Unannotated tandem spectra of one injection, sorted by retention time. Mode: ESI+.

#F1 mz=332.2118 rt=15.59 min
mz_values = np.array([91.0547, 98.9846, 176.9891, 210.0563, 240.2682, 259.8777, 260.8748, 268.2640, 269.2667, 270.2698, 271.2722, 286.8544, 303.8665, 304.8645, 332.2124])
intensity_values = np.array([5, 60, 8, 6, 4, 8, 22, 12, 28, 99, 10, 8, 8, 29, 100])

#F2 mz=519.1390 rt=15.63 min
mz_values = np.array([73.0473, 91.0579, 149.0451, 167.0552, 184.0739, 239.0954, 264.9250, 265.9279, 266.9268, 281.0519, 299.0615, 300.0629, 344.9768, 359.0298])
intensity_values = np.array([5, 31, 16, 55, 16, 11, 23, 5, 5, 11, 100, 17, 27, 13])

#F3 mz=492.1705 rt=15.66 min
mz_values = np.array([104.1072, 184.0732, 207.9353, 223.9474, 224.9485, 225.9460, 243.9562, 263.9607, 279.9735, 280.9754, 281.9723])
intensity_values = np.array([6, 12, 6, 15, 14, 100, 10, 5, 5, 8, 48])

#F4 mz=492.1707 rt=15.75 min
mz_values = np.array([184.0734, 223.9472, 224.9487, 225.9461, 243.9565, 263.9630, 279.9741, 280.9753, 281.9723])
intensity_values = np.array([7, 15, 15, 100, 9, 4, 5, 7, 42])

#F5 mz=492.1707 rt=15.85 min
mz_values = np.array([67.0314, 104.1075, 184.0730, 207.9350, 223.9475, 224.9488, 225.9462, 243.9570, 263.9621, 279.9736, 280.9747, 281.9723])
intensity_values = np.array([4, 5, 7, 5, 16, 16, 100, 8, 5, 4, 8, 44])

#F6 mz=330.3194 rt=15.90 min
mz_values = np.array([98.9846, 268.2634, 269.2667, 302.8667])
intensity_values = np.array([19, 100, 71, 4])

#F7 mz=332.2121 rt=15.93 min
mz_values = np.array([98.9846, 176.9889, 210.0557, 228.0673, 240.2685, 242.8637, 259.8780, 260.8749, 268.2637, 269.2668, 270.2699, 271.2726, 286.8539, 303.8674, 304.8646, 332.2124])
intensity_values = np.array([54, 5, 6, 4, 5, 5, 9, 28, 11, 28, 100, 11, 8, 14, 34, 100])

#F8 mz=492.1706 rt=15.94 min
mz_values = np.array([66.9203, 104.1073, 184.0733, 207.9356, 223.9474, 224.9485, 225.9460, 243.9565, 263.9610, 279.9734, 280.9752, 281.9723, 432.2202])
intensity_values = np.array([5, 10, 7, 5, 14, 14, 100, 10, 4, 4, 8, 45, 7])

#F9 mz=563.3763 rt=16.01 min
mz_values = np.array([89.0603, 104.1073, 184.0732, 185.0777, 563.3767])
intensity_values = np.array([1, 6, 13, 1, 100])

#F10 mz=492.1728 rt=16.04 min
mz_values = np.array([86.0969, 104.1073, 105.1105, 146.9819, 184.0731, 207.9355, 223.9477, 224.9489, 225.9460, 243.9568, 263.9619, 280.9754, 281.9723, 432.2198, 433.2244])
intensity_values = np.array([5, 38, 7, 7, 13, 5, 13, 12, 100, 8, 6, 6, 44, 25, 6])

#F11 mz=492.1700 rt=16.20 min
mz_values = np.array([86.0970, 104.1073, 105.1108, 146.9817, 184.0733, 207.9367, 223.9470, 224.9484, 225.9461, 243.9567, 263.9615, 279.9733, 280.9747, 281.9724, 432.2217, 433.2223])
intensity_values = np.array([4, 26, 6, 6, 17, 5, 14, 16, 100, 10, 5, 5, 8, 45, 17, 5])

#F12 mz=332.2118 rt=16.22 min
mz_values = np.array([66.9241, 91.0546, 98.9845, 176.9893, 210.0558, 259.8779, 260.8745, 268.2635, 269.2666, 270.2697, 271.2727, 286.8538, 303.8677, 304.8645, 332.2122])
intensity_values = np.array([5, 4, 63, 5, 7, 8, 27, 11, 26, 99, 9, 10, 11, 33, 100])

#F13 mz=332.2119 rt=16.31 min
mz_values = np.array([98.9846, 176.9894, 210.0562, 242.8629, 258.8767, 259.8778, 260.8748, 268.2634, 269.2666, 270.2697, 271.2724, 286.8537, 303.8673, 304.8645, 332.2124])
intensity_values = np.array([58, 4, 6, 5, 4, 10, 27, 13, 27, 98, 10, 10, 11, 35, 100])

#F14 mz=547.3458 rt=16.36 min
mz_values = np.array([89.0598, 171.0526, 184.0727, 274.8732, 449.2088, 501.2720, 519.2806])
intensity_values = np.array([24, 18, 32, 100, 20, 75, 37])

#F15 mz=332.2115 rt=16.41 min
mz_values = np.array([57.0705, 98.9845, 176.9892, 210.0557, 242.8634, 259.8775, 260.8745, 268.2632, 269.2667, 270.2696, 271.2725, 283.0893, 286.8537, 303.8673, 304.8643, 332.2121])
intensity_values = np.array([4, 45, 5, 5, 4, 9, 27, 11, 27, 88, 9, 4, 9, 12, 33, 100])

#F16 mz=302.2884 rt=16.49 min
mz_values = np.array([60.0451, 240.2319, 241.2352, 284.2944])
intensity_values = np.array([22, 100, 63, 22])

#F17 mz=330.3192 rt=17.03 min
mz_values = np.array([98.9846, 268.2633, 269.2666])
intensity_values = np.array([17, 100, 66])

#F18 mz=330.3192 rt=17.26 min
mz_values = np.array([98.9845, 268.2633, 269.2665])
intensity_values = np.array([20, 100, 71])

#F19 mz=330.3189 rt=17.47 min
mz_values = np.array([98.9844, 268.2631, 269.2664])
intensity_values = np.array([15, 100, 54])

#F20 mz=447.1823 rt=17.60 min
mz_values = np.array([67.0563, 91.0579, 120.9663, 149.0233, 154.9413, 172.9523, 190.9627, 195.0030, 210.9676, 228.9783, 246.9887, 285.2422, 293.1775, 311.1894, 329.1990, 361.0248, 373.1447, 387.1919, 391.1559, 405.2014, 429.1704, 447.1827])
intensity_values = np.array([2, 3, 6, 6, 4, 12, 4, 2, 9, 16, 4, 13, 3, 10, 3, 3, 2, 7, 5, 51, 16, 100])

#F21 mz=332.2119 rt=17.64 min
mz_values = np.array([69.0704, 98.9846, 176.9896, 210.0567, 259.8775, 260.8749, 268.2632, 269.2667, 270.2698, 271.2725, 286.8543, 303.8666, 304.8644, 332.2122])
intensity_values = np.array([4, 50, 5, 5, 5, 20, 11, 28, 96, 8, 6, 8, 24, 100])

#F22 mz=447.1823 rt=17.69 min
mz_values = np.array([85.1016, 91.0578, 120.9664, 149.0235, 154.9419, 172.9522, 190.9626, 195.0028, 210.9677, 228.9783, 246.9890, 285.2425, 293.1794, 311.1889, 329.1997, 361.0248, 387.1920, 391.1557, 405.2015, 429.1707, 430.1726, 447.1826])
intensity_values = np.array([2, 2, 5, 7, 3, 11, 4, 3, 8, 17, 5, 12, 2, 10, 2, 3, 7, 5, 42, 16, 2, 100])

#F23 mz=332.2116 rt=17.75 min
mz_values = np.array([57.0705, 69.0706, 81.0705, 91.0546, 95.0858, 98.9846, 176.9887, 210.0567, 259.8778, 260.8748, 268.2631, 269.2667, 270.2698, 271.2727, 286.8536, 303.8682, 304.8650, 332.2123])
intensity_values = np.array([4, 5, 4, 4, 4, 55, 5, 6, 6, 22, 12, 27, 88, 8, 7, 8, 22, 100])

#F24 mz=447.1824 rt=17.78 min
mz_values = np.array([57.0706, 91.0580, 120.9663, 149.0233, 154.9411, 172.9521, 190.9631, 195.0041, 210.9676, 228.9783, 246.9895, 285.2422, 293.1774, 311.1893, 329.2014, 361.0257, 373.1451, 387.1919, 391.1556, 405.2014, 429.1703, 430.1755, 447.1827])
intensity_values = np.array([2, 3, 4, 7, 4, 10, 5, 2, 8, 17, 4, 10, 3, 9, 2, 3, 2, 8, 5, 38, 15, 2, 100])

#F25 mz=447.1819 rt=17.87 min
mz_values = np.array([57.0707, 71.0861, 91.0578, 120.9661, 145.9979, 149.0234, 154.9413, 167.0556, 172.9523, 190.9629, 195.0033, 210.9679, 228.9784, 246.9890, 285.2426, 293.1780, 311.1891, 329.1983, 361.0264, 373.1451, 387.1928, 391.1556, 405.2014, 429.1700, 430.1751, 447.1826])
intensity_values = np.array([2, 2, 4, 4, 2, 5, 3, 2, 11, 5, 2, 8, 17, 5, 9, 3, 10, 2, 3, 2, 5, 4, 35, 16, 2, 100])

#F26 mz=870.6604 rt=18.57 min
mz_values = np.array([104.1073, 427.3207, 428.3240])
intensity_values = np.array([25, 100, 11])

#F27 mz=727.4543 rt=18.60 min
mz_values = np.array([104.1074, 449.3025, 450.3053])
intensity_values = np.array([19, 100, 12])

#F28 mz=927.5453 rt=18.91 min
mz_values = np.array([81.0705, 104.1073, 121.1016, 155.0105, 177.1637, 216.0632, 237.2218, 243.2105, 261.2207, 280.2636, 304.2635, 311.2579, 312.2605, 335.2579, 336.2627, 413.2070, 414.2093, 431.2169, 432.2202, 433.2224, 474.2584, 475.2646, 476.2702])
intensity_values = np.array([4, 6, 5, 6, 6, 6, 4, 7, 6, 5, 7, 100, 13, 69, 6, 8, 8, 48, 41, 10, 8, 8, 4])

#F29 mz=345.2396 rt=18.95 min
mz_values = np.array([83.0860, 95.0860, 255.1568, 266.2480, 273.1672, 283.2468, 284.2584, 285.2619, 287.1455, 327.2282])
intensity_values = np.array([4, 6, 6, 9, 6, 9, 100, 7, 5, 5])

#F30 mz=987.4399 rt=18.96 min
mz_values = np.array([104.1074, 184.0733, 281.9466, 311.2581, 330.9199, 336.8841, 348.9306, 361.9131, 392.9100, 413.2057, 431.2178, 435.1890, 462.1346, 475.1203, 494.3248, 573.0962, 598.1280, 599.1315, 616.1384, 629.1222, 630.1208, 865.3358, 866.3411, 908.3776])
intensity_values = np.array([35, 33, 8, 17, 11, 4, 7, 11, 5, 6, 8, 12, 14, 22, 6, 6, 57, 5, 20, 43, 6, 100, 20, 5])

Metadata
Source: Bathymodiolus azoricus
MS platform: Q Exactive
Preparation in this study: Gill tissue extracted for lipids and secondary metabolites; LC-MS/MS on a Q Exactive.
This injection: material: gill tissue
Project: Bathymodiolus comp
MassIVE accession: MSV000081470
